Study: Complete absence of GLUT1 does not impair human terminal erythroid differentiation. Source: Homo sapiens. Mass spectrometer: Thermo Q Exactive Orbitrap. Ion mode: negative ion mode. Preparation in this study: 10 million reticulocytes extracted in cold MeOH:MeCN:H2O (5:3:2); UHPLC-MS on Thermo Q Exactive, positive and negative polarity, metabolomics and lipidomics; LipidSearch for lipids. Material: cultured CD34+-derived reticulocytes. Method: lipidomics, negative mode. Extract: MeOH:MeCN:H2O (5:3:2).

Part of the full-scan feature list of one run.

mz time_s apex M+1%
239.059 187 6.2e5 -
754.503 187 6.0e5 48
999.632 187 5.8e5 63
1075.582 187 3.9e5 76
780.519 187 2.9e5 48
856.513 187 2.6e5 -
337.311 187 2.5e5 -
149.008 187 2.4e5 -
782.498 187 1.2e6 46
499.379 187 7.1e5 34
795.519 187 4.8e5 -
845.534 187 3.4e5 66
461.364 187 3.1e5 -
858.527 188 9.5e5 65
883.535 188 8.6e5 51
745.503 188 3.7e5 41
425.364 188 3.4e5 29
808.514 189 8.4e6 49
821.534 189 4.3e5 -
733.551 190 6.0e6 43
771.519 190 9.4e5 51
564.344 190 6.0e5 35
659.512 190 4.5e5 38
736.525 190 4.2e5 40
871.550 190 3.1e5 54
784.512 190 3.1e5 47
796.514 190 1.9e6 -
738.508 190 5.3e5 45
798.529 190 2.4e5 -
759.566 191 8.6e6 45
685.527 191 5.4e5 43
325.311 191 3.8e5 25
782.534 191 3.5e5 47
841.569 191 3.0e5 -
823.551 191 2.9e5 -
822.534 191 2.9e5 -
762.540 191 6.6e5 44
764.523 191 5.6e5 50
735.522 191 3.0e5 -
860.545 192 1.5e6 59
760.517 192 5.7e5 43
884.602 192 3.1e5 54
798.537 192 2.9e5 -
834.529 193 6.2e6 52
223.028 193 1.9e6 -
655.422 193 1.4e6 43
747.518 193 1.3e6 41
239.059 193 1.1e6 -
1223.760 193 6.9e5 75
134.893 193 5.1e5 -
313.078 193 4.8e5 -
445.369 193 4.7e5 -
446.376 193 4.0e5 -
1286.756 193 3.0e5 52
1270.761 193 2.5e5 88
224.027 193 2.3e5 -
810.529 193 9.0e7 49
885.550 193 1.2e7 57
747.566 193 2.5e6 43
832.511 193 2.3e6 46
786.530 193 1.1e6 46
788.545 193 9.5e5 46
585.500 193 8.4e5 -
927.470 193 6.3e5 66
971.625 193 6.2e5 63
910.455 193 6.0e5 -
911.564 193 2.9e5 73
892.518 193 2.7e5 47
848.485 193 2.6e5 -
409.311 194 8.4e6 30
824.545 194 1.2e6 48
773.534 194 1.0e6 47
734.477 194 5.0e5 53
797.534 194 4.7e5 -
926.470 194 4.5e5 -
895.506 194 3.4e5 46
836.544 195 7.8e6 50
1119.714 195 2.1e6 80
339.327 195 1.9e6 24
710.477 195 1.2e6 -
760.490 195 6.0e5 -
858.525 195 2.9e5 -
773.583 195 2.5e5 -
814.561 196 3.1e6 48
862.560 196 1.7e6 52
365.342 196 1.4e6 30
888.575 196 9.8e5 56
1182.710 196 3.3e5 -
841.535 196 3.1e5 47
799.547 196 2.9e5 56
761.581 197 4.3e7 47
786.507 197 4.7e6 -
764.552 197 4.2e6 45
736.492 197 3.6e6 43
687.543 197 2.6e6 42
737.537 197 1.6e6 -
802.560 197 8.2e5 48
867.550 197 3.3e5 62
913.581 197 3.2e5 -
838.560 198 7.9e6 53
864.576 198 4.9e6 54
787.597 198 2.7e6 -
313.078 198 6.5e5 -
141.016 198 6.1e5 -
724.494 198 5.8e5 -
914.589 198 3.8e5 -
297.047 198 3.2e5 -
852.575 198 3.2e5 55
1207.765 198 2.8e5 78
938.547 198 2.5e5 -
840.576 199 7.2e7 51
762.508 199 8.2e6 48
1254.766 199 5.1e6 74
915.598 199 3.7e6 59
843.550 199 3.1e6 49
1191.769 199 2.5e6 71
1227.747 199 1.6e6 -
712.492 199 1.3e6 44
922.579 199 1.2e6 59
826.560 199 1.1e6 65
817.537 199 1.0e6 58
890.591 199 1.0e6 43
353.342 199 6.7e5 -
1257.776 199 5.5e5 21
794.532 199 4.6e5 51
533.352 199 2.7e5 33
1270.760 199 2.6e5 -
816.576 200 5.4e7 50
866.591 200 1.1e7 52
788.523 200 5.0e6 -
1189.755 200 1.3e6 76
473.385 200 1.3e6 35
534.409 200 1.1e6 -
820.553 200 1.0e6 -
1252.751 200 7.6e5 87
743.541 200 6.8e5 -
547.422 200 4.4e5 -
778.562 200 4.1e5 -
593.373 200 3.4e5 -
738.508 201 5.0e7 45
714.508 201 3.7e6 46
804.576 201 1.3e6 50
892.607 201 1.2e6 65
814.538 201 1.1e6 -
165.040 201 9.7e5 -
845.601 201 6.0e5 -
149.008 201 4.8e5 -
869.565 201 4.0e5 46
1498.080 201 3.4e5 91
764.523 203 3.3e7 48
826.596 203 6.0e6 51
746.513 203 2.6e6 52
850.597 203 2.5e6 55
824.581 203 2.5e6 -
854.591 203 1.6e6 59
367.358 203 1.5e6 22
830.592 203 1.4e6 51
789.612 203 9.3e5 52
876.612 203 8.9e5 62
829.572 203 4.5e5 -
918.621 203 3.5e5 -
818.591 204 7.8e7 49
1175.776 204 2.4e7 79
852.612 204 1.3e7 53
722.513 204 1.2e7 46
790.538 204 4.7e6 50
1173.761 204 3.6e6 83
821.566 204 2.9e6 44
772.528 204 2.1e6 58
744.554 204 1.9e6 42
752.524 204 1.4e6 48
900.593 204 9.7e5 59
796.547 204 7.9e5 37
250.144 204 4.6e5 -
591.572 204 2.5e5 -
748.528 205 1.9e7 46
868.607 205 1.8e7 53
1238.772 205 3.4e6 89
1211.753 205 1.5e6 -
894.623 205 1.5e6 54
287.995 205 7.6e5 13
841.646 205 6.6e5 -
725.530 205 3.6e5 -
815.629 205 3.4e5 -
770.567 205 2.8e5 -
224.027 205 2.7e5 -
838.597 205 2.3e5 -
766.539 206 3.6e7 46
844.607 206 1.1e7 50
716.524 206 3.6e6 39
533.406 206 2.9e6 -
774.544 206 2.4e6 49
599.500 206 1.3e6 -
239.059 206 8.8e5 -
871.581 206 7.7e5 60
847.581 206 7.6e5 39
305.197 206 6.5e5 14
820.564 206 3.8e5 -
840.613 206 3.3e5 -
950.611 206 3.1e5 -
